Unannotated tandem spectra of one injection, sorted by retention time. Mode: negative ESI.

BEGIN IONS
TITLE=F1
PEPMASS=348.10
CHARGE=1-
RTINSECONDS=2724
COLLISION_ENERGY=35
206.96 100
208.04 11
290.82 27
292.88 3
303.99 100
305.03 17
END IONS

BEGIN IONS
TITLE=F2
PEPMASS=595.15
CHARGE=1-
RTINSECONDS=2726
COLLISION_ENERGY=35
271.01 37
286.85 6
304.18 3
322.98 56
323.99 5
448.97 100
450.04 21
475.12 4
500.92 6
526.69 8
548.86 4
549.82 4
END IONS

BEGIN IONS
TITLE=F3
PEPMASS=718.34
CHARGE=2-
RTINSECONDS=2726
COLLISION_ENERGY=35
281.13 3
578.11 6
649.21 11
658.65 3
671.64 5
672.39 33
673.19 28
674.33 11
695.19 100
696.27 6
1345.46 30
1346.41 15
END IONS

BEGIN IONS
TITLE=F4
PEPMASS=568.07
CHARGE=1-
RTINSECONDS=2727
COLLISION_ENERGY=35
206.97 29
304.10 12
322.77 4
347.85 100
499.64 4
500.80 4
510.75 7
END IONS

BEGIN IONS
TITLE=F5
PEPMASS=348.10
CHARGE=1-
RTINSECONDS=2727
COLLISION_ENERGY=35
206.98 95
208.02 11
290.84 30
303.98 100
305.02 18
END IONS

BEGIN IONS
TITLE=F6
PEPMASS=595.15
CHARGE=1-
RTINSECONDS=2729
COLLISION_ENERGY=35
271.04 30
272.08 4
287.09 4
322.96 49
324.05 6
449.03 100
449.96 22
474.98 6
501.03 5
524.89 4
526.78 4
END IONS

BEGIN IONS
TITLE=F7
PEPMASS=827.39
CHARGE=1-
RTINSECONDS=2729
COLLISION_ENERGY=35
282.24 5
301.24 4
608.20 4
721.06 3
722.79 5
741.71 4
748.65 5
758.29 6
759.59 3
764.78 8
765.48 7
766.75 9
767.79 8
770.00 14
770.92 4
779.53 12
781.02 100
782.03 5
783.03 6
784.01 8
805.31 4
807.28 15
END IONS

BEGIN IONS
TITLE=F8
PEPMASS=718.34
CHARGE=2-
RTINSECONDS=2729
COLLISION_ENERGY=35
255.10 4
281.16 6
304.34 3
557.25 4
578.03 12
648.64 5
649.37 10
650.22 4
651.63 6
658.11 5
658.97 6
670.48 3
672.06 37
673.05 100
674.24 36
675.28 6
694.98 83
695.80 62
698.76 4
701.47 3
1345.39 31
1346.49 16
END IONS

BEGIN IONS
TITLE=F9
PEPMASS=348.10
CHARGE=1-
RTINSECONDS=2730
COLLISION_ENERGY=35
206.91 100
208.01 11
290.89 29
304.03 98
304.99 17
END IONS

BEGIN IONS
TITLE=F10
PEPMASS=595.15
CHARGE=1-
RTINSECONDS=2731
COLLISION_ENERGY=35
271.04 24
272.12 3
322.99 41
324.11 5
448.99 100
450.07 22
501.06 5
END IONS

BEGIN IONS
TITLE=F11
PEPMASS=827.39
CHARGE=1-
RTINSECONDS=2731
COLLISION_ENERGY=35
340.63 5
586.88 3
606.60 4
665.96 4
675.43 7
737.61 3
742.06 3
757.83 5
758.51 7
765.44 24
766.53 6
768.95 4
780.35 14
780.99 100
781.72 3
782.55 3
783.32 5
794.66 4
802.84 4
805.52 5
807.68 5
809.43 7
END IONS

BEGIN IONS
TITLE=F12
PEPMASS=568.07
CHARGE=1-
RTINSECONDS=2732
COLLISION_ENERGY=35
206.98 18
218.89 5
304.10 13
305.10 4
347.87 100
349.00 9
499.63 3
500.71 5
510.76 4
520.90 5
521.79 7
545.02 6
END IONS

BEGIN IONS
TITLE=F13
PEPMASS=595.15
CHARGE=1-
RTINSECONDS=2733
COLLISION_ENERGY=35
221.00 3
271.09 25
272.02 3
323.00 39
324.06 5
448.98 100
450.01 24
475.04 5
501.01 5
524.67 4
526.72 4
END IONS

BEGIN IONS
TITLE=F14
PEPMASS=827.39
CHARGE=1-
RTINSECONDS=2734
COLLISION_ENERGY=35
340.78 6
342.08 4
387.68 5
395.89 5
446.35 9
501.29 4
605.72 7
690.67 18
741.66 16
748.27 7
759.05 15
765.22 23
766.35 13
767.89 8
769.35 9
770.13 11
770.96 20
779.52 18
780.96 100
783.07 7
804.69 8
806.42 7
END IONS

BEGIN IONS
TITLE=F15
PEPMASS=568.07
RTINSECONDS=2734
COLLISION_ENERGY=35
207.03 18
304.09 15
324.65 4
347.88 100
348.88 3
501.01 4
521.44 5
522.37 4
523.09 4
544.97 7
548.52 3
END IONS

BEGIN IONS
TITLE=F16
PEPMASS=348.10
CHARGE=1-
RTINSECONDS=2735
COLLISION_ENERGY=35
206.95 96
208.02 13
290.86 29
304.03 100
305.05 19
END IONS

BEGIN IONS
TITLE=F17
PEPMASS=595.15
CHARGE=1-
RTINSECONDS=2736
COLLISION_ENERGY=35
271.06 26
272.06 4
323.02 44
324.01 6
449.04 100
450.05 24
475.03 4
501.21 5
524.76 3
526.78 7
END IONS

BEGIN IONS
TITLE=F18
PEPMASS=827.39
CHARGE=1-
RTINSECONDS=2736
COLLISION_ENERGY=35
583.37 10
645.20 12
690.63 17
714.05 11
720.92 18
755.16 15
758.94 24
760.79 11
761.64 15
764.39 13
765.64 26
766.48 81
767.81 71
769.94 36
771.40 11
779.38 23
780.59 19
781.23 100
782.27 12
783.86 19
803.49 15
807.37 13
END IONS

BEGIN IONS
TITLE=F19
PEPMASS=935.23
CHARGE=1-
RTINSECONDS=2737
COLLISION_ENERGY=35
271.18 13
433.16 14
475.29 5
500.99 100
502.04 8
543.10 28
585.02 8
626.83 6
645.06 12
662.99 73
726.05 25
727.06 7
771.37 13
772.35 9
810.87 4
865.08 11
866.57 4
867.20 6
887.15 5
888.65 7
889.70 7
901.31 5
END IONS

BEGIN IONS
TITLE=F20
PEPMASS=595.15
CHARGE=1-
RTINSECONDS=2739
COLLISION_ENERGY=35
221.01 6
270.99 28
323.05 37
324.20 5
449.06 100
450.04 24
475.09 5
501.09 5
525.72 5
526.89 7
527.93 4
548.91 3
END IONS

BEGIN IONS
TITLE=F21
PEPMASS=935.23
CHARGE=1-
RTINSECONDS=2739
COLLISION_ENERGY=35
271.01 27
475.17 14
500.98 69
502.07 14
543.06 18
544.07 8
585.11 14
601.24 6
627.03 16
644.94 26
662.91 100
663.94 8
726.10 28
727.10 17
728.13 7
771.40 6
772.56 6
852.07 9
865.36 8
887.01 8
888.67 7
889.33 8
END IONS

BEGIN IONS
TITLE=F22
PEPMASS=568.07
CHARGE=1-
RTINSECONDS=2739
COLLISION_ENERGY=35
206.95 27
218.97 4
304.09 25
347.79 100
348.86 6
499.81 3
508.90 5
510.78 4
520.96 8
521.66 7
522.92 4
547.91 4
END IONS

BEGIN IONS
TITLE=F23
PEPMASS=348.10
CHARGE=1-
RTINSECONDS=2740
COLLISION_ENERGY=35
206.95 100
207.99 11
290.88 26
304.05 94
305.10 18
END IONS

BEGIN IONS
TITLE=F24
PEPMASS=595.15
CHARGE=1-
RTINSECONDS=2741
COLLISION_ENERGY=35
206.98 6
271.02 27
272.06 6
281.04 4
304.10 7
304.95 6
323.14 57
324.15 8
433.04 4
449.07 100
450.10 26
452.97 9
501.13 7
524.85 5
526.02 11
526.84 15
527.92 6
534.15 5
535.06 5
536.02 5
547.58 4
548.69 6
END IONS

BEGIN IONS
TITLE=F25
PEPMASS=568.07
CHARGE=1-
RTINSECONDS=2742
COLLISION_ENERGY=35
206.94 16
304.09 14
347.79 100
348.75 4
500.52 7
510.87 6
521.26 4
521.95 5
END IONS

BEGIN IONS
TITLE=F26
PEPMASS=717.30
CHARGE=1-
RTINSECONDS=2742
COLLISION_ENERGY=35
281.31 5
537.08 4
649.20 10
650.17 3
670.97 16
672.08 7
673.21 100
674.26 28
697.45 4
END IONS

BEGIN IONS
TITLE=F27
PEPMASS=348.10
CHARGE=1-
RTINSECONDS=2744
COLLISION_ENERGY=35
207.00 100
208.08 12
290.84 30
303.97 96
304.99 18
END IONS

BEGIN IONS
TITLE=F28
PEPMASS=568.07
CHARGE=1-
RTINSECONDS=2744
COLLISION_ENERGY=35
206.94 23
218.92 5
304.14 12
347.88 100
348.95 4
500.73 4
508.82 5
521.02 6
521.92 6
523.00 4
545.12 7
557.31 4
END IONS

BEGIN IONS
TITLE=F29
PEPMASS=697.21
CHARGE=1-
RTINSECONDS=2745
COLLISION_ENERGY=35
206.96 38
303.95 20
347.99 68
538.01 40
539.14 16
582.06 20
592.99 63
593.97 25
599.28 100
600.43 28
601.31 26
618.91 53
634.99 13
640.78 34
649.39 16
650.19 21
651.36 23
652.20 16
653.06 56
654.06 13
663.00 16
666.04 20
END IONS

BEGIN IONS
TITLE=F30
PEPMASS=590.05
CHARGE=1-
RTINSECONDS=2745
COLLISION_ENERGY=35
207.00 88
271.02 14
272.13 18
304.05 92
305.15 13
347.79 8
370.90 13
448.88 100
450.07 17
452.52 13
475.52 9
481.08 12
516.91 9
522.16 21
522.82 61
531.97 61
533.05 26
541.88 7
543.22 10
543.90 13
544.78 9
572.98 15
END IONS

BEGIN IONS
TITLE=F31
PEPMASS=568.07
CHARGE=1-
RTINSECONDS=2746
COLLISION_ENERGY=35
207.01 19
218.98 6
304.10 16
347.82 100
498.69 4
500.75 4
520.49 5
521.98 5
524.87 5
END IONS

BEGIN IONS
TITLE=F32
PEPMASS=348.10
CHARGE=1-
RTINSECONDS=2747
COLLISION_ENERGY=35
207.00 99
207.96 12
290.84 29
303.98 100
305.02 18
END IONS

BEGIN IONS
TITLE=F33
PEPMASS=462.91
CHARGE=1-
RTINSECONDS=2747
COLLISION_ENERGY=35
218.93 6
220.90 5
403.70 11
404.85 100
405.85 14
415.89 5
417.42 4
END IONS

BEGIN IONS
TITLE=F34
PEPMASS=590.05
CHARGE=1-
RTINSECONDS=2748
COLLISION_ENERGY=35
206.98 67
208.02 11
271.06 8
272.15 6
274.82 5
304.07 62
305.12 13
348.05 5
448.84 100
449.96 23
452.83 15
461.75 5
462.79 19
520.49 19
522.11 20
522.92 38
531.92 66
533.08 24
543.99 12
565.10 17
565.76 5
573.19 5
END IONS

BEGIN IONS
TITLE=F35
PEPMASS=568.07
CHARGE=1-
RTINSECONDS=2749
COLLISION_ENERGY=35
206.97 20
208.17 3
218.93 4
304.05 10
347.93 100
348.93 5
500.22 3
520.76 4
521.79 4
522.53 4
END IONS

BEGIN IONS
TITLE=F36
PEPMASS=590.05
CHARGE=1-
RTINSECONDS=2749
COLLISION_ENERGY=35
207.06 87
271.16 10
278.84 7
304.03 68
305.12 17
448.92 92
449.86 33
452.94 12
462.86 11
480.56 6
509.49 6
520.82 12
522.10 21
522.90 40
531.93 100
532.90 16
541.86 7
542.74 7
543.84 11
545.08 7
552.96 8
570.83 6
END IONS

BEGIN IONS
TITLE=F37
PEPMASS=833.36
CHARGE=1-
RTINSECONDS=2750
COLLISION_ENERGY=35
255.07 4
296.99 5
435.95 3
506.63 5
553.29 5
590.18 14
591.97 6
599.39 100
600.36 32
657.08 4
680.64 4
690.77 4
722.10 4
729.80 4
746.63 6
764.49 12
772.47 8
773.38 5
784.51 4
786.19 23
787.15 44
814.96 7
END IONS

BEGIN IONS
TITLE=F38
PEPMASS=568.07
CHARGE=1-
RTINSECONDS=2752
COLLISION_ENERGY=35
206.95 18
304.00 18
347.86 100
348.91 6
467.22 4
508.83 3
520.74 4
521.66 4
522.84 3
END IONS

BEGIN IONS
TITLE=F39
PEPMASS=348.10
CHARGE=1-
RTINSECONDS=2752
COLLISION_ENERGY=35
206.96 100
207.99 15
290.88 28
291.86 4
292.94 5
304.01 100
305.00 22
END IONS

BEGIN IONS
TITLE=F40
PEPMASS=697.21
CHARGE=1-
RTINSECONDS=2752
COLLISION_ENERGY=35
207.09 14
304.00 24
348.01 65
494.26 15
538.00 15
541.05 14
558.79 12
592.98 42
594.03 16
599.39 77
600.34 39
601.38 19
603.57 15
618.96 53
619.98 26
635.04 15
640.89 39
650.78 11
653.02 100
654.05 25
666.26 21
678.07 17
END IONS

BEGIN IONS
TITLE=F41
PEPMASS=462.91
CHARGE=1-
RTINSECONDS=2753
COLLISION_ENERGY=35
218.86 5
220.94 3
402.77 4
404.00 14
404.89 100
405.86 13
END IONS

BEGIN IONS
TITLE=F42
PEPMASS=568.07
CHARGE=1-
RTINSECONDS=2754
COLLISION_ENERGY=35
206.98 19
218.92 4
304.06 13
347.93 100
467.17 4
484.65 3
500.77 3
521.68 7
544.84 6
549.39 4
END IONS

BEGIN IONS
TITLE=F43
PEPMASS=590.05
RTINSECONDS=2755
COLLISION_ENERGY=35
207.06 42
208.10 7
271.01 9
304.05 59
305.12 5
448.99 100
449.88 8
452.68 8
462.83 19
480.99 6
521.90 15
522.73 62
531.84 61
533.06 26
541.68 8
544.19 6
545.19 6
546.10 5
547.08 6
565.71 16
567.69 10
571.29 9
END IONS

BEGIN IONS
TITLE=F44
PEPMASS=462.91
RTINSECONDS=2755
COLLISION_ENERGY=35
218.92 6
220.97 5
394.85 4
403.76 11
404.80 100
405.90 14
END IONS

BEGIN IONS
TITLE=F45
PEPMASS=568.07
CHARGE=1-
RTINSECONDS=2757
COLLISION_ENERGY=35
207.05 20
219.00 7
304.11 11
347.81 100
348.96 3
432.69 4
500.63 3
508.84 3
520.89 3
521.96 4
522.84 3
END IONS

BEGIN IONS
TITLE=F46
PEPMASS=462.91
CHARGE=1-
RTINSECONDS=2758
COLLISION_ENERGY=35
218.91 7
220.96 4
394.99 4
404.02 26
404.77 100
405.91 21
415.78 5
416.88 5
END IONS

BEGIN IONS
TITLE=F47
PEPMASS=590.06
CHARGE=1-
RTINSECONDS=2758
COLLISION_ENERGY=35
207.01 78
208.08 12
218.71 8
271.08 11
304.03 100
305.07 19
429.18 8
448.89 90
450.08 19
452.67 14
462.91 16
494.31 9
496.74 7
522.29 35
522.90 89
531.90 64
532.94 8
542.92 7
543.92 13
544.64 8
567.75 15
571.30 18
END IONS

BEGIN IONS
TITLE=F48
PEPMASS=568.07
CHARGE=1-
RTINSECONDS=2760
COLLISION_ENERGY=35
207.04 21
270.98 3
303.98 25
347.83 100
348.79 4
498.71 4
500.02 3
521.75 9
522.81 4
534.02 4
END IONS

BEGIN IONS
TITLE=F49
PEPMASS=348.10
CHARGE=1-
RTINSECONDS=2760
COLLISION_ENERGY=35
206.95 100
208.00 12
290.90 29
291.91 3
292.87 4
303.97 98
304.99 21
END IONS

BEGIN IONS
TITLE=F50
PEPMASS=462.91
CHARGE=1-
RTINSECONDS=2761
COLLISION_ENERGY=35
218.96 8
220.97 4
395.00 6
404.07 25
404.80 100
405.86 12
415.86 4
417.72 3
END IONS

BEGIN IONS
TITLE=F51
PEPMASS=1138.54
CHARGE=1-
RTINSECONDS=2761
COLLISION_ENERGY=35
632.28 3
1092.21 100
1093.22 5
END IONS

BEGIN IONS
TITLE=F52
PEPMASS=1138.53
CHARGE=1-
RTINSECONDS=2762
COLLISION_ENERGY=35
857.34 4
858.35 4
1042.22 5
1092.20 100
END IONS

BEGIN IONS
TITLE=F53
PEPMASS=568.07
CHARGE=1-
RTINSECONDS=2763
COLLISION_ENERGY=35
207.02 25
303.98 14
347.81 100
348.81 4
499.10 4
510.99 3
521.43 5
525.19 13
544.96 5
548.21 3
END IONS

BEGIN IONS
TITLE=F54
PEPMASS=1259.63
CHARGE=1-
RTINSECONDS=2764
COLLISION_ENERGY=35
927.51 49
988.02 29
1051.89 32
1081.31 32
1091.01 50
1094.35 32
1095.17 71
1098.37 45
1121.08 42
1133.25 46
1140.18 44
1188.52 29
1212.24 41
1212.91 90
1214.01 81
1216.19 30
1218.56 37
1221.54 50
1228.37 67
1235.86 43
1238.92 100
1240.89 68
END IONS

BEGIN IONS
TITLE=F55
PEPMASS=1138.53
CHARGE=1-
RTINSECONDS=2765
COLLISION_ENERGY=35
857.13 4
858.28 4
1042.21 7
1092.26 100
1093.03 5
END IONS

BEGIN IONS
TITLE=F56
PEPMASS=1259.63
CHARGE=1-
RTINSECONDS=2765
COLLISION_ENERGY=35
686.87 29
726.48 24
918.40 46
951.34 23
991.95 30
1095.60 29
1106.69 79
1115.82 29
1137.45 39
1169.90 27
1178.00 26
1190.46 63
1211.36 100
1212.47 27
1214.55 46
1216.24 45
1223.73 33
1224.80 34
1228.27 39
1236.84 45
1238.71 39
1241.36 90
END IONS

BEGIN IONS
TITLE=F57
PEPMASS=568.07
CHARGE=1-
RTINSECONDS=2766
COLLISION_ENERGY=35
207.00 19
218.84 4
304.00 10
322.64 5
347.87 100
498.81 3
499.71 4
500.95 5
520.86 6
521.91 7
525.22 14
END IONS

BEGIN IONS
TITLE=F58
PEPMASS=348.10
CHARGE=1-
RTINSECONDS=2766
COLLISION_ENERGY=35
206.94 100
207.96 13
290.82 27
292.85 3
304.03 93
305.02 18
END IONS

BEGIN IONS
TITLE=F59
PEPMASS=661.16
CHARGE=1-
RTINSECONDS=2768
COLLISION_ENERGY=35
499.05 15
599.24 100
600.30 36
601.31 11
615.25 5
616.22 5
END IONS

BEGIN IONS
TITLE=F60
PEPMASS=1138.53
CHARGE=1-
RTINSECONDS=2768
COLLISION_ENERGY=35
631.30 4
632.23 4
857.26 5
858.17 13
1041.24 7
1042.21 11
1043.17 4
1081.95 4
1092.27 100
1093.23 14
1094.32 6
END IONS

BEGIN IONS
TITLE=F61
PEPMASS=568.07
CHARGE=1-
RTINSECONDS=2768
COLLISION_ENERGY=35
207.07 16
219.05 4
304.07 18
347.85 100
349.09 5
498.56 5
510.61 3
521.76 5
525.22 22
END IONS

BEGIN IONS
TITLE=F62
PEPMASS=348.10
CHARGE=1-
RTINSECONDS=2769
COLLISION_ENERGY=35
206.97 91
207.97 12
290.89 29
291.84 3
292.83 4
304.00 100
305.00 18
END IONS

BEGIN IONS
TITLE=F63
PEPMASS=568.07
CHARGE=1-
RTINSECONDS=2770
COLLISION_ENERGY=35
207.11 18
271.03 3
283.14 3
304.04 27
347.88 100
348.92 5
499.20 7
500.82 6
506.30 4
508.92 4
510.89 5
521.90 9
525.15 15
534.16 4
544.94 3
546.62 3
END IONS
